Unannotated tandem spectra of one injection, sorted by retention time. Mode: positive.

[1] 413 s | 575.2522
```
'575.251': 1000
'171.061': 77
'155.071': 48
'146.987': 47
'127.039': 42
'515.301': 38
'243.124': 33
'287.152': 30
'259.113': 30
'184.073': 27
```

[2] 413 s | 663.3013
```
'663.299': 1000
'184.075': 42
'317.128': 41
'171.066': 34
'127.037': 24
'318.129': 19
'316.124': 15
'376.319': 15
'199.094': 14
'331.160': 14
```

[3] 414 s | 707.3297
```
'707.329': 1000
'376.317': 103
'184.073': 53
'377.313': 47
'317.125': 43
'357.233': 33
'185.079': 22
'287.159': 20
'318.134': 19
'215.097': 18
```

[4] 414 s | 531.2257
```
'531.225': 1000
'243.119': 103
'127.039': 68
'171.062': 64
'199.091': 58
'489.285': 56
'188.069': 45
'405.090': 36
'111.045': 31
'186.087': 25
```

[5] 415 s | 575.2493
```
'575.251': 1000
'515.308': 416
'184.075': 303
'104.110': 100
'516.304': 82
'146.986': 69
'369.340': 68
'127.035': 53
'155.069': 37
'515.222': 36
```

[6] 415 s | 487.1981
```
'487.196': 1000
'361.056': 105
'127.035': 80
'171.062': 79
'325.085': 42
'184.074': 39
'369.129': 39
'199.095': 37
'144.041': 32
'165.100': 29
```

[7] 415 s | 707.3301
```
'707.334': 1000
'184.072': 112
'376.316': 73
'357.243': 37
'377.304': 27
'515.292': 27
'374.297': 25
'375.203': 22
'374.262': 20
'287.147': 19
```

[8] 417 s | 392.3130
```
'262.179': 1000
'347.196': 271
'184.074': 218
'263.183': 162
'149.022': 75
'276.198': 60
'348.193': 54
'136.077': 50
'150.092': 49
'236.216': 49
```

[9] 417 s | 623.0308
```
'540.004': 1000
'623.032': 941
'621.272': 746
'477.991': 510
'558.020': 379
'620.281': 288
'393.967': 267
'455.986': 200
'475.993': 184
'413.977': 176
```

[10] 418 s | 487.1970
```
'487.200': 1000
'361.053': 125
'199.095': 92
'171.058': 56
'155.067': 34
'446.270': 30
'452.237': 29
'361.007': 29
'334.158': 28
'451.220': 28
```

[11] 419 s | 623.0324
```
'540.007': 1000
'623.031': 918
'477.990': 443
'558.018': 382
'621.273': 321
'393.969': 317
'455.991': 222
'415.976': 204
'475.993': 199
'331.957': 177
```

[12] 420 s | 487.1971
```
'487.201': 1000
'171.060': 124
'361.053': 81
'199.088': 45
'127.038': 41
'362.300': 39
'363.053': 38
'325.103': 36
'360.987': 35
'348.180': 35
```

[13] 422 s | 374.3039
```
'374.303': 1000
'129.078': 34
'255.214': 33
'114.072': 32
'355.277': 31
'153.068': 30
```

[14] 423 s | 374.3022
```
'374.299': 1000
'139.114': 50
'141.057': 50
'355.268': 42
'174.995': 40
'133.036': 38
```

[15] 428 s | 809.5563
```
'184.074': 1000
'809.562': 401
'185.074': 64
'624.575': 43
'104.110': 40
'807.640': 33
'625.574': 32
```

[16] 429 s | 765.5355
```
'765.534': 1000
'184.073': 166
'349.215': 53
'383.221': 39
'407.242': 32
'185.086': 29
'762.448': 29
'384.234': 28
'374.285': 26
'373.208': 25
```

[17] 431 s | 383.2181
```
'383.219': 1000
'327.165': 123
'286.121': 43
'264.263': 33
'328.163': 31
'361.198': 27
'343.187': 23
'327.115': 21
'381.188': 20
'121.105': 19
```

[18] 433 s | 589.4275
```
'589.427': 1000
'184.074': 249
'529.330': 142
'146.983': 35
'529.282': 34
'104.107': 33
'383.351': 31
'530.325': 29
'307.267': 16
'105.110': 14
```

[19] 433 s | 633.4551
```
'633.452': 1000
'349.214': 141
'350.206': 118
'184.075': 48
'325.213': 42
'349.177': 39
'307.264': 37
'351.236': 36
'140.070': 28
'333.123': 25
```

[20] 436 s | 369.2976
```
'369.294': 1000
'307.264': 81
'159.121': 63
'133.104': 61
'131.087': 60
'149.127': 54
'187.152': 49
'159.101': 47
'109.101': 47
'367.343': 44
```

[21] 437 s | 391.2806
```
'391.280': 1000
'184.074': 305
'264.267': 50
'124.980': 43
'109.108': 34
'389.208': 34
'236.225': 31
'120.007': 30
'185.084': 29
'190.088': 28
```

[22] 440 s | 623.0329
```
'540.007': 1000
'623.034': 859
'477.990': 473
'558.018': 361
'393.968': 294
'455.989': 281
'475.991': 259
'541.011': 160
'415.971': 160
'331.952': 154
```

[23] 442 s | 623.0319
```
'540.007': 1000
'623.033': 883
'477.988': 410
'558.022': 275
'475.998': 253
'393.963': 219
'455.990': 191
'415.975': 176
'413.971': 140
'541.003': 118
```

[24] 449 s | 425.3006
```
'425.299': 1000
'331.210': 97
'184.069': 87
'313.212': 72
'311.208': 50
'243.159': 41
'199.128': 40
'207.018': 38
```

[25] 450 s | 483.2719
```
'483.271': 1000
'427.205': 127
'283.270': 51
'95.057': 43
'428.202': 41
'245.124': 38
'351.221': 38
```

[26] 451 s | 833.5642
```
'184.075': 1000
'652.598': 219
'776.598': 146
'653.590': 143
'184.040': 110
'146.984': 104
'652.550': 104
'186.076': 87
'648.536': 84
'777.592': 83
```

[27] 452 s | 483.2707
```
'483.272': 1000
'427.208': 115
'228.234': 40
'428.238': 40
'372.143': 33
'254.201': 29
'353.080': 27
'110.072': 26
'428.195': 25
'378.201': 23
```

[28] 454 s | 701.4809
```
'701.479': 1000
'327.226': 97
'184.074': 86
'327.176': 20
'121.106': 20
'698.513': 18
'699.421': 15
'183.118': 14
'309.270': 14
'337.135': 13
```

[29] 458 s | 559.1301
```
'559.134': 1000
'226.947': 28
'145.097': 18
'357.071': 18
'556.326': 17
'383.332': 16
'557.330': 16
'308.223': 16
'295.328': 15
```

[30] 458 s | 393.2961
```
'393.296': 1000
'184.075': 245
'264.276': 41
'236.236': 37
'124.078': 17
'184.004': 17
'120.967': 17
'150.074': 16
'153.068': 16
```

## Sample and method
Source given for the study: animalia
Acquired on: maXis
Preparation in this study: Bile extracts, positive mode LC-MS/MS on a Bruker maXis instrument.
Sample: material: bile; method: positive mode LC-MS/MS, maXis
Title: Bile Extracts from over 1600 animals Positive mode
